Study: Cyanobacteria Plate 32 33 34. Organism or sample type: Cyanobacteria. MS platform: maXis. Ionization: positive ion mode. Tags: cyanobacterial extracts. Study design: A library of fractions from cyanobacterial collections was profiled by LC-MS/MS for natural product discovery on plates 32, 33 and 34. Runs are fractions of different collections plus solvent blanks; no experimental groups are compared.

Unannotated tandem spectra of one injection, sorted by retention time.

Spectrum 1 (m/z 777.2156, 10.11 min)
strong (>30%): 115.0766 117.0908 147.1013 161.1186 173.1189 175.1333 433.2776 447.2925 491.3176 593.3884 607.4034 651.4303 665.4464 767.5150 772.8607 773.1953 773.5357 777.2136

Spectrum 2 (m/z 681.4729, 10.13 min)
strong (>30%): 117.0908 173.1152 175.1322 219.1613 389.2515 433.2804 447.2934 491.3175 505.3353 549.3602 563.3792 607.3998 651.4265 665.4458 675.7902 677.4427 679.4578 681.4753

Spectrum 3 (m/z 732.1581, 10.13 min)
strong (>30%): 729.8356 730.1671 730.5029 732.1550
medium (5-30%): 117.0909 175.1327 375.2363 505.3343 535.3435 549.3586 563.3759 607.4008 651.4291 665.4444 724.1559 724.4926 724.8307 729.5098

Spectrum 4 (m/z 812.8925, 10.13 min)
strong (>30%): 117.0902 161.1161 175.1307 333.2435 811.2386 812.8942
medium (5-30%): 115.0751 173.1186 334.2455 359.2599 477.3008 535.3480 549.3612 593.3859 635.4669 809.0554 809.5504 810.9082

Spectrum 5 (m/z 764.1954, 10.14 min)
strong (>30%): 101.0596 115.0742 117.0910 175.1321 233.1727 491.3197 549.3597 607.4036 651.4288 709.4651 761.5130 762.2021 762.5423 764.1937
medium (5-30%): 103.0767 147.1007 219.1612 593.3937

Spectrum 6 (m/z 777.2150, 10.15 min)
strong (>30%): 117.0904 161.1172 173.1165 175.1329 219.1580 233.1743 389.2510 433.2771 447.2921 491.3186 535.3425 549.3604 593.3841 651.4296 665.4406 772.8556 773.1993 777.2134

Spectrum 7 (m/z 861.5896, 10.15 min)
strong (>30%): 859.5888 860.0871 861.5874
medium (5-30%): 103.0777 115.0755 117.0902 161.1171 173.1160 175.1322 179.1171 186.1237 491.3189 637.4086 695.4562 857.6082 858.1072 858.6105 859.9390

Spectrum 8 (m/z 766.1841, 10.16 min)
strong (>30%): 173.1168 763.8600 764.1923 764.5314 766.1774
medium (5-30%): 117.0908 161.1166 175.1328 313.2728 433.2756 491.3191 535.3445 549.3611 587.4689 593.3845 665.4369 709.4677 758.1860

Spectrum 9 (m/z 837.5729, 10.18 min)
strong (>30%): 835.0955 835.5959 837.5719
medium (5-30%): 117.0903 147.1010 157.1045 157.1219 161.1163 175.1325 186.1234 205.1413 219.1600 233.1748 291.2121 389.2487 447.2917 491.3187 505.3350

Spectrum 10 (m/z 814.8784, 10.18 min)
strong (>30%): 117.0919 812.5551 812.8876 813.2233 814.8764
medium (5-30%): 115.0772 161.1166 173.1166 175.1326 375.2347 491.3185 549.3589 651.4284 695.4565 709.4689 767.5134 811.2402 811.5669

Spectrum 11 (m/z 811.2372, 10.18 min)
strong (>30%): 115.0755 117.0913 161.1167 233.1739 433.2772 549.3605 593.3878 607.4020 637.4130 651.4253 695.4528 709.4690 807.5459 808.5455 811.2396
medium (5-30%): 175.1319 491.3247 753.4976

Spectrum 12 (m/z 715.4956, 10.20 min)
strong (>30%): 117.0918 161.1153 173.1163 175.1332 433.2768 447.2934 491.3191 505.3350 549.3605 563.3786 607.4048 651.4283 665.4439 709.4744 709.8167 712.4816 713.5027 715.4944

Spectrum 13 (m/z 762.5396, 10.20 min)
strong (>30%): 115.0758 117.0905 175.1327 433.2764 447.2917 491.3192 505.3336 535.3440 549.3590 593.3830 607.4047 651.4293 665.4424 709.4697 758.1853 758.5205 758.8492 762.5433

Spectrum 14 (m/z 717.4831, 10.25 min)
strong (>30%): 715.1603 715.4938 715.8276 717.4802
medium (5-30%): 117.0905 173.1164 175.1330 389.2515 447.2928 491.3187 505.3350 549.3608 563.3751 607.4014 665.4437 709.4803 709.8199 710.1514

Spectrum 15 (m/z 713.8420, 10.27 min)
strong (>30%): 117.0911 175.1327 233.1741 389.2512 433.2785 447.2932 491.3160 505.3322 549.3604 563.3771 593.3891 607.4045 651.4260 665.4434 709.4797 709.8203 710.1561 713.8417

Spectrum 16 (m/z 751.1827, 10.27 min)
strong (>30%): 115.0754 117.0914 159.1028 161.1167 173.1167 175.1324 219.1591 231.1569 447.2907 491.3197 549.3602 593.3867 607.4037 651.4309 709.4706 723.4874 749.1816 749.5189

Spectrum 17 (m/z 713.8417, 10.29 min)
strong (>30%): 117.0908 175.1335 389.2507 433.2766 447.2921 491.3192 505.3346 549.3585 563.3770 607.4011 621.4145 651.4257 665.4420 666.4457 709.4765 709.8148 710.1514 713.8409

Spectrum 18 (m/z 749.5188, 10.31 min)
strong (>30%): 115.0752 117.0921 161.1164 173.1172 175.1334 233.1730 433.2769 491.3167 505.3339 549.3591 593.3842 607.3998 651.4270 665.4431 743.5071 743.8404 746.4951 749.5169

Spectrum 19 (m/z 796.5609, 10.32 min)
strong (>30%): 117.0920 161.1162 173.1166 175.1321 219.1592 433.2788 491.3185 493.2779 535.3410 549.3583 607.3987 651.4264 665.4438 695.4554 709.4695 753.4944 792.5430 796.5568

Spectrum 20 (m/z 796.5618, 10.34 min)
strong (>30%): 115.0753 117.0911 175.1331 433.2733 491.3204 535.3461 549.3605 593.3873 607.4003 651.4293 695.4587 709.4693 790.8916 792.5385 796.5608
medium (5-30%): 447.2933 477.3042 767.5126

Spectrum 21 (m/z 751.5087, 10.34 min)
strong (>30%): 749.1818 749.5182 749.8522 751.5049
medium (5-30%): 117.0916 161.1165 175.1323 389.2515 491.3198 505.3334 549.3589 563.3738 593.3862 607.4036 651.4283 665.4421 709.4708 723.4852

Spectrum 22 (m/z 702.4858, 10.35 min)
strong (>30%): 115.0749 117.0903 161.1176 173.1168 175.1328 219.1583 233.1768 237.1607 389.2492 447.2913 491.3158 505.3366 563.3765 607.4001 621.4174 665.4416 700.4876 700.8237

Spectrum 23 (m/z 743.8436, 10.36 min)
strong (>30%): 115.0752 117.0906 161.1166 173.1160 175.1330 219.1586 233.1753 389.2498 433.2775 447.2945 491.3204 505.3336 535.3488 563.3746 607.3992 651.4282 665.4439 709.4698

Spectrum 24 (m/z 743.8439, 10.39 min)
strong (>30%): 115.0744 117.0901 161.1168 173.1171 175.1323 186.1234 219.1589 233.1755 389.2512 447.2913 491.3192 549.3610 593.3870 607.4058 651.4294 665.4434 709.4697 723.4882

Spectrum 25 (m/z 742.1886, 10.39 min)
strong (>30%): 103.0771 115.0768 117.0916 161.1163 173.1169 175.1337 233.1754 299.2221 375.2379 389.2512 433.2757 491.3195 549.3604 593.3856 607.4030 621.4163 651.4285 709.4727

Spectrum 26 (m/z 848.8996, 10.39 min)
strong (>30%): 846.5817 846.9141 847.2463 848.9026
medium (5-30%): 115.0763 117.0909 175.1331 219.1578 491.3190 593.3868 607.4012 651.4242 695.4522 723.4830 845.2581 845.5176 845.5994 846.2534

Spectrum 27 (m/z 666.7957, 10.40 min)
strong (>30%): 117.0916 173.1185 175.1334 215.1419 219.1580 233.1766 389.2527 447.2932 491.3196 505.3370 506.3419 549.3587 561.3604 563.3755 607.4006 619.4013 621.4199 660.7869

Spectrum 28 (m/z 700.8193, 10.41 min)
strong (>30%): 117.0910 161.1176 173.1173 175.1330 389.2503 447.2923 491.3193 505.3340 549.3594 563.3795 593.3856 607.4017 621.4186 665.4424 694.8088 695.1470 697.7921 700.8182

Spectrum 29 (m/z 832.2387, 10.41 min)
strong (>30%): 830.2571 830.5853 832.2415
medium (5-30%): 115.0766 117.0916 143.1048 147.1014 161.1189 175.1324 233.1747 433.2766 477.3022 491.3195 549.3575 651.4285 665.4448 709.4724 753.4983

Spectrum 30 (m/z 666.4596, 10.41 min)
strong (>30%): 115.0761 117.0911 161.1165 175.1327 215.1451 233.1744 291.2174 389.2539 433.2782 447.2921 491.3163 505.3353 563.3785 607.4059 619.4005 621.4185 661.1230 666.4551

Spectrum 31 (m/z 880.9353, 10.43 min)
strong (>30%): 117.0908 161.1169 175.1313 878.9484 879.2850 880.9379
medium (5-30%): 115.0766 173.1168 179.1156 219.1584 233.1766 433.2766 535.3451 549.3576 607.3996 651.4284 681.4389 709.4675

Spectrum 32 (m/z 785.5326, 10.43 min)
strong (>30%): 117.0908 161.1172 783.2059 783.5390 783.8766 785.5272
medium (5-30%): 103.0761 115.0749 175.1317 219.1587 433.2776 447.2925 491.3183 535.3439 549.3624 665.4412 723.4850 767.5092

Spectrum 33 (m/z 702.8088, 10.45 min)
strong (>30%): 700.4860 702.8063
medium (5-30%): 117.0905 175.1333 233.1748 244.1655 389.2508 491.3190 505.3331 549.3596 563.3742 607.4026 619.4031 621.4183 694.8078 695.1450 700.8185 701.1533

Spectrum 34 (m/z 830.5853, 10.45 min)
strong (>30%): 115.0759 117.0910 147.1005 161.1173 173.1163 175.1332 233.1747 433.2740 491.3147 549.3571 593.3831 607.3992 651.4278 665.4440 753.4959 767.5101 826.5633 830.5870

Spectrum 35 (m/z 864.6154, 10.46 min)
strong (>30%): 864.6149
medium (5-30%): 115.0749 117.0912 147.1001 161.1183 173.1168 175.1328 205.1443 219.1595 233.1732 389.2523 491.3160 535.3398 679.4595 861.6476 862.1295 862.6462 862.9062

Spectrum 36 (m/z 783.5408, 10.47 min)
strong (>30%): 783.5408
medium (5-30%): 117.0918 161.1172 175.1323 389.2536 433.2790 447.2929 491.3193 549.3634 593.3900 607.4045 651.4297 665.4454 709.4728 767.5144 778.1979 781.5472 781.8865

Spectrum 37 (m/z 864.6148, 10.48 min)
strong (>30%): 864.6147
medium (5-30%): 103.0757 115.0759 117.0912 147.1033 157.1029 157.1223 161.1172 175.1320 219.1586 389.2495 447.2984 491.3148 505.3343 563.3762 607.3979 861.6382 862.9011

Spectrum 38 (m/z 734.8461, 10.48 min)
strong (>30%): 103.0758 115.0746 117.0912 161.1183 173.1176 175.1317 219.1584 231.1586 233.1748 491.3162 549.3613 563.3751 607.3998 665.4438 731.4897 731.8199 734.8420
medium (5-30%): 732.1525

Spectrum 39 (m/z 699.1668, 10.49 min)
strong (>30%): 117.0917 161.1165 175.1330 233.1747 331.2104 389.2506 447.2922 491.3191 505.3344 549.3624 563.3770 607.4034 621.4130 665.4484 694.8125 695.1445 695.4787 699.1672

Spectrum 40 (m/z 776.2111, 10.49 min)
strong (>30%): 103.0767 115.0749 117.0907 161.1172 173.1161 175.1325 186.1264 219.1599 233.1760 237.1573 433.2768 491.3188 549.3606 593.3884 607.4038 651.4338 665.4445 709.4719

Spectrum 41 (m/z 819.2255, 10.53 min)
strong (>30%): 103.0753 117.0905 147.1014 161.1160 175.1316 205.1429 233.1741 375.2330 549.3625 593.3891 651.4266 709.4674 815.5630 815.6237 816.0577 816.5682 816.6265 817.5632

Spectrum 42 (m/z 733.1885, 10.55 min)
strong (>30%): 117.0905 173.1171 175.1325 389.2520 433.2785 447.2921 491.3203 505.3316 549.3605 563.3765 607.4016 621.4199 665.4448 723.4852 728.8297 729.1671 729.5005 733.1931

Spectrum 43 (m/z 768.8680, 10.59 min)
strong (>30%): 115.0750 117.0911 161.1171 173.1163 175.1333 219.1587 375.2345 433.2794 447.2926 549.3607 607.3998 651.4268 665.4432 765.5105 765.8457 766.1736 766.5103 768.8636

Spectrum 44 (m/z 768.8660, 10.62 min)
strong (>30%): 115.0759 117.0910 161.1164 175.1325 219.1587 447.2921 549.3606 607.4016 651.4303 665.4449 765.5049 765.8426 766.1779 767.2112 768.8636
medium (5-30%): 157.1232 433.2770 491.3192

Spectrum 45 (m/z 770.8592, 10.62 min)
strong (>30%): 115.0754 117.0905 175.1324 768.5302 768.8672 769.2020 770.8504
medium (5-30%): 103.0749 161.1159 173.1153 233.1746 491.3180 549.3622 607.3996 651.4298 665.4418 762.8530 767.5205

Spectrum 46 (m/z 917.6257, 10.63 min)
strong (>30%): 915.1475 915.6487 917.6254
medium (5-30%): 101.0595 115.0746 117.0908 161.1165 173.1174 175.1324 179.1160 433.2799 563.3724 621.4182 781.5187 914.6277 914.9568 915.2968 915.9627

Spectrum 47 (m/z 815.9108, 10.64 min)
strong (>30%): 117.0913 161.1181 175.1321 233.1742 433.2775 491.3197 549.3598 607.4025 651.4286 665.4409 709.4694 753.4975 767.5116 811.5448 811.8874 812.2150 812.5563 815.9141

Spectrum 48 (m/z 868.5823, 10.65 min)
strong (>30%): 864.6115 865.9282 866.2595 866.5954 866.9266 868.5815
medium (5-30%): 117.0906 161.1168 175.1338 433.2767 491.3178 549.3628 593.3868 607.3988 651.4290 665.4448 739.4747 865.6116

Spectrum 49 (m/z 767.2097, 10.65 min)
strong (>30%): 117.0902 161.1164 175.1328 219.1598 233.1741 389.2517 433.2784 447.2926 505.3322 549.3599 563.3755 607.4055 621.4166 651.4310 665.4432 761.2010 763.1866 767.2117

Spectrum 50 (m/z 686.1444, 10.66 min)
strong (>30%): 103.0764 115.0759 117.0904 173.1166 175.1326 186.1228 233.1749 295.2022 389.2538 447.2916 505.3353 549.3581 561.3583 563.3773 607.4072 679.4614 680.4660 686.1483

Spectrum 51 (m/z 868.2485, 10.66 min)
strong (>30%): 865.9262 866.2614 866.5958 868.2498
medium (5-30%): 115.0752 117.0922 161.1176 175.1340 219.1602 389.2545 433.2773 651.4265 665.4441 753.5009 864.6105 864.9451 865.2756 865.6143

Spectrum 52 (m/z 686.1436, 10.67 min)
strong (>30%): 117.0915 175.1320 186.1249 244.1671 331.2126 389.2509 433.2787 447.2948 505.3350 549.3629 563.3771 607.4033 619.4001 621.4228 679.4590 680.4679 683.1219 686.1451

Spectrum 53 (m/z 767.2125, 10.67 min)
strong (>30%): 117.0914 161.1161 175.1338 389.2505 433.2771 447.2917 491.3185 505.3356 549.3615 593.3900 607.4055 651.4293 665.4470 709.4708 723.4873 763.1902 763.5259 767.2107

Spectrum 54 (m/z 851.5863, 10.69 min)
strong (>30%): 115.0761 117.0914 147.1029 161.1161 175.1314 233.1746 433.2727 491.3170 535.3459 593.3854 607.4034 651.4296 665.4400 767.5101 811.5378 848.9098 849.9254 851.5843

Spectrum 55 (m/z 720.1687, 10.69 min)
strong (>30%): 115.0762 117.0905 161.1165 173.1167 175.1321 389.2492 447.2914 491.3152 505.3325 549.3588 563.3770 607.4016 621.4168 714.8235 717.1428 717.4844 718.5099 720.1636

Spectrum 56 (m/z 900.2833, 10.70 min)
strong (>30%): 117.0906 161.1165 173.1166 175.1324 219.1587 895.6182 896.1237 896.6217 900.2856
medium (5-30%): 115.0747 143.1046 186.1202 205.1440 263.1814 579.3724 623.2831 753.4965 898.6420

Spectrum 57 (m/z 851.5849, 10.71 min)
strong (>30%): 117.0899 173.1165 175.1322 851.5847
medium (5-30%): 103.0758 115.0740 161.1170 179.1153 219.1577 375.2360 433.2757 491.3181 549.3606 593.3871 607.3979 709.4690 849.6039 849.9299

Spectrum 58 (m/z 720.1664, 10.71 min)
strong (>30%): 117.0909 173.1170 175.1326 219.1597 233.1762 237.1581 277.1973 389.2483 447.2938 491.3192 505.3328 563.3752 607.3995 621.4135 679.4622 714.4938 714.8185 720.1634

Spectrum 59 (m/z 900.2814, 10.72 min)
strong (>30%): 117.0924 147.1009 161.1168 173.1169 179.1145 419.2598 593.3896 623.2879 651.4267 753.4889 768.5134 895.6058 896.1154 896.6202 897.6144 898.2994 898.6254 900.2863

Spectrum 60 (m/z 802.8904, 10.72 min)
strong (>30%): 103.0763 115.0753 117.0905 147.1018 157.1200 161.1158 173.1166 175.1320 447.2892 491.3220 549.3572 607.4000 665.4453 709.4717 799.5264 799.8657 800.5353 802.8864

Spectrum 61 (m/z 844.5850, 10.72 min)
strong (>30%): 115.0768 117.0900 161.1176 173.1152 175.1326 233.1728 842.1050 842.6047 844.5817
medium (5-30%): 147.1013 219.1595 277.1988 505.3319 535.3483 549.3537 651.4249 665.4454 767.5167

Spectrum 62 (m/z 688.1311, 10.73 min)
strong (>30%): 688.1313
medium (5-30%): 115.0746 117.0905 173.1171 175.1314 233.1752 273.1882 389.2508 447.2935 505.3326 563.3726 607.4017 621.4173 677.4463 679.4611 680.4608 685.8065 686.1396

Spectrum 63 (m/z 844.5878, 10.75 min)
strong (>30%): 103.0762 117.0911 161.1181 842.6031 844.5823
medium (5-30%): 115.0753 133.0864 147.1009 173.1175 175.1322 219.1592 233.1765 433.2802 447.2922 491.3173 593.3896 665.4440 709.4714

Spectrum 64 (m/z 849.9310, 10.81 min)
strong (>30%): 103.0746 115.0749 117.0918 161.1173 173.1182 175.1324 375.2378 433.2771 491.3215 549.3589 593.3887 607.4009 637.4127 651.4257 811.5405 846.2455 849.9324
medium (5-30%): 505.3327

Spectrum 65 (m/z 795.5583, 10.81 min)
strong (>30%): 103.0757 115.0746 117.0917 143.1065 161.1175 173.1174 175.1323 219.1577 233.1747 375.2375 433.2778 505.3362 549.3596 593.3887 607.3989 651.4276 709.4681 767.5120

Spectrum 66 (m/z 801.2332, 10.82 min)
strong (>30%): 117.0914 161.1160 175.1323 433.2788 491.3187 505.3316 549.3592 607.4032 651.4290 665.4422 709.4714 723.4866 767.5129 797.5309 797.8742 798.5249 799.5273 801.2338

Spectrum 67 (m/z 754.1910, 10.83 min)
strong (>30%): 115.0756 117.0912 173.1177 175.1327 233.1735 331.2092 389.2535 447.2947 491.3178 505.3352 549.3621 563.3732 607.4013 621.4176 665.4451 723.4879 750.8295 754.1894

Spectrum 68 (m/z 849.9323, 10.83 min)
strong (>30%): 117.0912 161.1171 173.1168 175.1326 233.1736 433.2784 447.2915 477.3054 491.3199 549.3609 593.3837 607.4017 651.4297 665.4429 709.4697 753.4954 767.5114 849.9322

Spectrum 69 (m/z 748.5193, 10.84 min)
strong (>30%): 103.0754 115.0765 117.0906 143.1062 161.1171 173.1168 175.1321 219.1586 231.1590 233.1720 389.2502 433.2763 447.2941 549.3615 593.3860 607.4037 665.4432 723.4883

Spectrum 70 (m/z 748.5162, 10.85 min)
strong (>30%): 115.0757 117.0917 161.1166 173.1197 175.1323 233.1753 389.2517 433.2793 447.2917 491.3215 505.3325 549.3591 563.3735 607.4033 621.4178 665.4423 709.4700 723.4890

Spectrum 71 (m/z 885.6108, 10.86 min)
strong (>30%): 117.0899 147.1018 175.1321 591.2625 883.9572 885.6109
medium (5-30%): 115.0753 161.1165 173.1163 233.1739 291.2145 433.2756 447.2921 592.2574 651.4298 709.4705 882.5861 883.6183

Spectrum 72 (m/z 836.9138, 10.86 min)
strong (>30%): 101.0770 115.0750 117.0900 161.1164 173.1174 175.1318 219.1579 233.1743 491.3166 549.3589 593.3860 607.4010 651.4249 665.4462 833.5576 833.8939 834.2269 836.9140

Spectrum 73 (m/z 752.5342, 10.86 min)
strong (>30%): 117.0913 173.1168 175.1328 233.1738 389.2507 433.2750 447.2915 491.3175 505.3344 549.3600 607.4000 608.4029 621.4135 651.4292 665.4421 723.4853 748.5081 750.8321

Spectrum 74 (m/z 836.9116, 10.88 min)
strong (>30%): 115.0749 117.0910 147.1019 161.1173 173.1172 175.1327 219.1600 233.1741 549.3577 593.3842 607.4033 651.4332 665.4441 833.8923 834.2410 834.9161 835.2504 836.9119
